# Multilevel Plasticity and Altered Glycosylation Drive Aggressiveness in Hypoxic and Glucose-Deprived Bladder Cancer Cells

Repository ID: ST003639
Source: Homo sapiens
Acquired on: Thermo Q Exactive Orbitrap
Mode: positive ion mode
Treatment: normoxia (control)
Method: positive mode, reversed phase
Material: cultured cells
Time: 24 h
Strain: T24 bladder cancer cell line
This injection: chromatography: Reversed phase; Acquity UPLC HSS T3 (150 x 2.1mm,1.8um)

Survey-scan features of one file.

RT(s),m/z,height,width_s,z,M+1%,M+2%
60,174.0342,2.7e5,10,-,-,-
60,211.9405,2.4e5,22,-,-,-
60,145.9898,2.3e5,12,-,-,-
60,233.9594,1.4e5,14,-,-,-
60,132.9300,1.2e5,30,-,-,-
60,133.0076,9.3e4,9,-,-,-
60,211.0389,7.4e4,7,-,-,-
61,157.0834,3.3e5,23,-,-,-
61,195.9682,3.0e5,22,-,-,-
61,115.9578,3.0e5,16,-,-,-
61,97.9918,2.5e5,13,-,-,-
61,185.1145,2.1e5,22,-,-,-
61,153.9932,2.0e5,12,-,-,-
61,135.0029,1.9e5,8,-,-,-
61,99.0139,1.9e5,7,-,-,-
61,169.0058,1.2e5,9,-,-,-
61,116.0290,1.1e5,13,-,-,-
61,148.9434,9.9e4,18,-,-,-
61,136.0347,8.2e4,14,-,-,-
61,114.0403,7.6e4,5,-,-,-
61,90.0919,7.4e4,20,-,-,-
61,210.9436,7.2e4,17,-,-,-
61,225.1094,6.5e4,9,-,-,-
61,197.0783,5.4e4,12,-,-,-
62,130.9330,3.0e5,25,-,-,-
62,93.0132,1.7e5,20,-,-,-
62,94.0456,1.7e5,13,-,-,-
62,109.5220,1.7e5,12,-,-,-
62,299.9143,1.1e5,17,-,-,-
62,86.0263,1.1e5,9,-,-,-
62,152.9949,1.0e5,16,-,-,-
62,170.9609,9.7e4,18,-,-,-
62,109.0227,6.2e4,8,-,-,-
62,233.0206,6.0e4,17,-,-,-
62,77.9994,5.5e4,8,-,-,-
63,151.9373,2.0e5,22,-,-,-
63,104.9638,1.1e5,17,-,-,-
63,115.9642,1.1e5,8,-,-,-
63,83.5365,1.1e5,17,-,-,-
63,110.5221,1.1e5,8,-,-,-
63,90.0090,9.2e4,10,-,-,-
63,197.0009,7.6e4,12,-,-,-
63,237.1458,7.5e4,9,-,-,-
63,111.0532,6.4e4,14,-,-,-
63,151.9496,5.9e4,6,-,-,-
63,104.0091,4.9e4,8,-,-,-
63,204.9184,4.9e4,8,-,-,-
65,144.0235,2.2e5,18,-,-,-
65,99.0142,2.2e5,9,-,-,-
65,97.5149,2.1e5,13,-,-,-
65,116.9862,1.1e5,44,-,-,-
65,129.9346,1.0e5,20,-,-,-
65,130.9773,8.8e4,14,-,-,-
65,82.0229,7.8e4,9,-,-,-
65,90.9772,7.7e4,9,-,-,-
65,87.0047,7.2e4,14,-,-,-
65,183.0628,6.4e4,18,-,-,-
65,223.0391,5.9e4,9,-,-,-
66,88.5097,1.1e5,13,-,-,-
66,218.0504,9.4e4,20,-,-,-
66,219.9482,9.3e4,13,-,-,-
66,175.9419,6.9e4,8,-,-,-
66,220.8908,6.0e4,9,-,-,-
66,142.9763,5.4e4,13,-,-,-
67,144.9820,3.3e5,14,-,-,-
67,122.0195,2.2e5,269,-,-,-
67,162.9926,1.5e5,14,-,-,-
67,149.9528,9.3e4,102,-,-,-
67,252.9795,8.7e4,13,-,-,-
67,162.0706,7.9e4,14,-,-,-
67,203.9754,6.9e4,5,-,-,-
67,112.9787,6.8e4,9,-,-,-
67,209.1147,6.6e4,10,-,-,-
67,158.0125,5.8e4,13,-,-,-
69,224.9483,2.6e5,17,-,-,-
69,186.9925,2.3e5,14,-,-,-
69,136.0379,9.0e4,14,-,-,-
69,153.0328,4.2e4,8,-,-,-
70,99.0445,1.2e5,79,-,-,-
70,186.0085,1.2e5,16,-,-,-
70,141.9645,8.4e4,12,-,-,-
70,328.8678,5.3e4,8,-,-,-
71,210.9327,3.4e5,12,-,-,-
71,113.0601,2.1e5,130,-,-,-
71,121.0288,1.7e5,14,-,-,-
71,149.9610,1.7e5,13,-,-,-
71,178.0320,1.4e5,391,-,-,-
71,136.0047,1.1e5,12,-,-,-
71,170.9814,1.1e5,21,-,-,-
71,136.0292,7.7e4,39,-,-,-
71,136.0129,7.7e4,27,-,-,-
71,293.8552,6.9e4,7,-,-,-
71,117.9350,6.4e4,8,-,-,-
71,113.9607,5.9e4,13,-,-,-
71,177.0071,5.9e4,10,-,-,-
71,247.2055,4.9e4,9,-,-,-
71,191.0237,4.6e4,5,-,-,-
73,143.1066,2.8e5,151,-,-,-
73,90.9482,2.5e5,38,-,-,-
73,111.1172,2.1e5,276,-,-,-
73,89.9404,1.9e5,27,-,-,-
73,105.9352,1.3e5,14,-,-,-
73,294.8626,1.3e5,9,-,-,-
73,98.9758,9.7e4,89,-,-,-
73,187.9167,8.1e4,7,-,-,-
73,163.9765,7.0e4,9,-,-,-
73,219.8977,6.0e4,5,-,-,-
73,125.0212,5.7e4,13,-,-,-
74,87.0447,3.2e5,40,-,-,-
74,154.9416,3.0e5,22,-,-,-
74,157.1222,2.5e5,119,-,-,-
74,81.0705,2.5e5,49,-,-,-
74,276.8965,2.4e5,8,-,-,-
74,153.1274,2.3e5,382,-,-,-
74,233.0106,2.3e5,39,-,-,-
74,97.0081,1.9e5,13,-,-,-
74,145.9661,1.4e5,13,-,-,-
74,146.9817,1.3e5,44,-,-,-
74,275.8887,1.3e5,8,-,-,-
74,95.0860,1.2e5,140,-,-,-
74,297.0822,1.2e5,31,-,-,-
74,222.0184,1.2e5,39,-,-,-
74,83.0498,1.1e5,67,-,-,-
74,75.0811,1.1e5,46,-,-,-
74,257.0419,1.0e5,16,-,-,-
74,230.8899,9.9e4,8,-,-,-
74,156.9661,9.9e4,55,-,-,-
74,108.9586,9.8e4,36,-,-,-
74,176.9721,9.4e4,51,-,-,-
74,271.2628,8.7e4,46,-,-,-
74,115.1120,8.5e4,44,-,-,-
74,166.9430,7.8e4,9,-,-,-
74,181.0287,7.7e4,14,-,-,-
74,248.9004,7.7e4,9,-,-,-
74,162.0549,7.0e4,25,-,-,-
74,124.0187,6.1e4,13,-,-,-
74,127.0214,5.8e4,58,-,-,-
75,125.9612,3.5e5,12,-,-,-
75,118.9428,2.7e5,9,-,-,-
75,135.9454,2.3e5,9,-,-,-
75,133.1012,1.9e5,32,-,-,-
75,371.1009,1.9e5,20,-,-,-
75,85.0654,1.7e5,75,-,-,-
75,199.1692,1.7e5,264,-,-,-
75,113.0965,1.6e5,64,-,-,-
75,81.0177,1.5e5,189,-,-,-
75,136.0160,1.4e5,26,-,-,-
75,129.9514,1.4e5,23,-,-,-
75,117.9460,1.4e5,12,-,-,-
75,173.9848,1.4e5,43,-,-,-
75,89.0603,1.3e5,44,-,-,-
75,223.0635,1.3e5,25,-,-,-
75,157.9739,1.3e5,51,-,-,-
75,110.1049,8.9e4,222,-,-,-
75,219.0312,8.9e4,7,-,-,-
75,167.1430,8.4e4,75,-,-,-
75,177.0912,7.4e4,74,-,-,-
75,106.9430,7.3e4,9,-,-,-
75,178.9458,6.9e4,129,-,-,-
75,249.1847,6.0e4,56,-,-,-
77,111.0444,2.4e5,325,-,-,-
77,127.0755,2.3e5,227,-,-,-
77,129.0911,2.2e5,130,-,-,-
77,145.1222,2.1e5,35,-,-,-
77,146.9965,1.5e5,9,-,-,-
77,129.1274,1.2e5,80,-,-,-
77,72.0815,1.2e5,5,-,-,-
77,445.1196,1.0e5,67,-,-,-
77,97.0289,1.0e5,27,-,-,-
77,215.1641,7.4e4,53,-,-,-
77,97.1017,6.1e4,22,-,-,-
77,219.1126,5.9e4,17,-,-,-
78,227.0111,3.5e5,4,-,-,-
78,179.0483,3.3e5,4,-,-,-
78,156.0768,3.2e5,5,-,-,-
78,160.1332,2.5e5,5,-,-,-
78,362.0099,2.2e5,4,-,-,-
78,173.5226,2.1e5,5,-,-,-
78,188.0230,2.0e5,5,-,-,-
78,202.9873,1.9e5,5,-,-,-
78,157.9899,1.8e5,5,-,-,-
78,220.9983,1.6e5,5,-,-,-
78,307.0828,1.6e5,5,-,-,-
78,153.0544,1.6e5,17,-,-,-
78,275.0082,1.5e5,6,-,-,-
78,195.1018,9.0e4,61,-,-,-
78,109.0764,8.3e4,46,-,-,-
78,107.0706,7.0e4,39,-,-,-
78,170.0964,6.8e4,61,-,-,-
78,146.0391,6.8e4,5,-,-,-
78,183.1379,6.6e4,22,-,-,-
78,128.0707,6.2e4,14,-,-,-
79,344.0585,2.0e5,5,-,-,-
79,156.0235,2.0e5,5,-,-,-
79,83.0862,9.5e4,238,-,-,-
79,189.5208,9.0e4,6,-,-,-
79,101.0965,7.9e4,52,-,-,-
79,281.1651,5.8e4,20,-,-,-
80,268.1402,2.0e5,4,-,-,-
83,111.0098,9.1e4,260,-,-,-
